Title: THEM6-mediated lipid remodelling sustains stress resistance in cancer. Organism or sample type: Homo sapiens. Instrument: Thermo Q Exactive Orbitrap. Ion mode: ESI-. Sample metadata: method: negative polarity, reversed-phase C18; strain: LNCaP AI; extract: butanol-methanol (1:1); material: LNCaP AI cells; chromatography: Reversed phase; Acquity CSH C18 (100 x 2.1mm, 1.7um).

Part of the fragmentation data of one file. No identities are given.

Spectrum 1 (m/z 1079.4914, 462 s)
peak_mz	relative abundance
91.007	65
241.012	107
255.233	97
281.250	120
391.223	71
452.487	65
536.867	63
621.337	65
861.553	1000
902.113	68

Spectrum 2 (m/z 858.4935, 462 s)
peak_mz	relative abundance
78.959	234
96.970	38
152.996	466
255.233	1000
281.249	398
391.227	386
409.235	187
417.241	66
673.485	482
760.516	188

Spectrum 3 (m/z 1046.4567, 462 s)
peak_mz	relative abundance
78.959	291
96.970	559
176.935	45
198.918	711
216.929	1000
235.072	44
314.903	52
319.300	40
491.187	44
957.393	43

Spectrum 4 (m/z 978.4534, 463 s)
peak_mz	relative abundance
78.959	95
152.996	390
255.233	647
281.249	126
391.226	577
409.237	101
673.481	460
695.455	78
760.512	719
782.497	1000

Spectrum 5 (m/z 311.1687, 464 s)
peak_mz	relative abundance
117.005	9
183.012	18
197.898	8
311.169	1000

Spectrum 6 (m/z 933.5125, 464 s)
peak_mz	relative abundance
96.960	362
152.996	81
223.002	50
241.011	259
253.217	300
283.265	375
297.039	52
419.257	90
581.311	73
835.538	1000

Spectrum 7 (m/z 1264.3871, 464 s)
peak_mz	relative abundance
195.105	77
198.918	134
216.929	400
300.866	993
318.876	1000
336.888	766
377.974	71
409.672	63
434.869	79
496.947	63

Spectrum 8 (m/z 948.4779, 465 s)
peak_mz	relative abundance
72.885	54
78.959	204
96.970	797
198.918	1000
209.044	58
216.928	611
263.761	65
273.305	65
288.958	57
922.207	65

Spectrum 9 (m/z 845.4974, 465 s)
peak_mz	relative abundance
96.960	86
152.996	75
171.006	23
255.233	379
281.249	1000
282.253	32
391.224	23
483.272	25
747.521	436
748.530	28

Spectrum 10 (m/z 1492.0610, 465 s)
peak_mz	relative abundance
152.996	881
255.233	954
281.248	665
391.225	625
409.236	230
673.485	1000
674.486	820
760.511	335
761.523	303
809.996	212

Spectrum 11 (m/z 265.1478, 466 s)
peak_mz	relative abundance
60.923	10
68.098	9
96.960	262
265.148	1000

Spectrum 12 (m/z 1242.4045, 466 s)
peak_mz	relative abundance
96.969	231
124.888	37
173.855	33
198.918	426
216.928	1000
304.099	34
314.906	193
669.317	40
1177.237	51

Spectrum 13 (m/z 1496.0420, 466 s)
peak_mz	relative abundance
152.996	80
171.007	25
255.233	350
281.249	1000
391.226	15
465.265	26
483.271	32
747.521	866
748.524	13

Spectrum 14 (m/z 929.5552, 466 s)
peak_mz	relative abundance
78.959	577
96.969	454
152.996	345
171.007	1000
176.936	96
281.250	152
283.264	572
419.257	115
701.519	109
929.560	344

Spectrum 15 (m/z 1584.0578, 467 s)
peak_mz	relative abundance
223.001	35
241.011	112
253.217	125
283.264	264
419.257	33
543.314	36
581.311	58
835.538	1000
1064.104	33
1403.363	37

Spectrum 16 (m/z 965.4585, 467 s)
peak_mz	relative abundance
96.969	37
152.996	63
192.900	34
210.223	32
255.232	348
281.249	1000
747.519	812
867.476	81

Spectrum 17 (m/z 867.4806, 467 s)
peak_mz	relative abundance
67.910	37
71.925	44
111.923	39
178.780	47
214.931	56
244.792	45
255.234	294
281.249	1000
420.273	44
747.523	427

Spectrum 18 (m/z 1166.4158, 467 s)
peak_mz	relative abundance
96.970	175
216.929	224
300.866	903
318.878	1000
336.888	645
427.274	143
594.107	168
720.758	159
825.253	170
952.220	179

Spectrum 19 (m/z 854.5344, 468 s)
peak_mz	relative abundance
78.959	259
96.970	1000
310.959	15
391.040	15
400.920	14
456.552	16
607.776	17
700.643	19
704.101	15
776.641	16

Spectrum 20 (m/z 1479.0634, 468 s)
peak_mz	relative abundance
118.930	76
255.233	177
281.249	935
476.902	86
537.937	84
717.408	83
747.518	1000
879.433	89

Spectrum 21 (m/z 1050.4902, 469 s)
peak_mz	relative abundance
78.959	411
94.086	31
96.970	1000
176.936	216
194.947	240
196.809	33
294.867	34
400.358	35
750.548	41
854.534	128

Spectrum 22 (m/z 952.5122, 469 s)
peak_mz	relative abundance
72.885	15
78.959	290
96.970	1000
167.070	16
176.936	177
194.946	112
854.537	25

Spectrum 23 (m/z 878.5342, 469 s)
peak_mz	relative abundance
71.048	35
78.959	299
96.970	1000
495.750	30

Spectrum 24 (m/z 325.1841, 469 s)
peak_mz	relative abundance
56.045	9
143.152	11
183.012	18
325.185	1000

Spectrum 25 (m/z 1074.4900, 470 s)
peak_mz	relative abundance
78.959	399
96.970	1000
161.982	71
176.936	110
194.947	139
198.917	137
201.762	58
216.928	159
280.783	64
540.288	69

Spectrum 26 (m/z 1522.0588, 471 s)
peak_mz	relative abundance
152.996	72
165.231	39
255.233	130
281.249	1000
559.252	34
631.432	35
747.517	319
773.533	449
975.933	37
1226.430	50

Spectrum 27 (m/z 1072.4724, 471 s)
peak_mz	relative abundance
78.959	232
96.970	432
107.145	26
108.136	30
198.918	635
216.929	1000
236.928	32
534.487	34
642.130	32

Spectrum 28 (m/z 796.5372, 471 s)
peak_mz	relative abundance
62.940	10
78.959	296
96.960	133
96.970	1000
211.118	13
459.354	13

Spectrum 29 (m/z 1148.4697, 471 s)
peak_mz	relative abundance
96.970	1000
176.936	134
194.946	425
854.533	514

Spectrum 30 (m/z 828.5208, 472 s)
peak_mz	relative abundance
78.959	274
96.970	1000
253.218	25
255.233	13
303.232	24
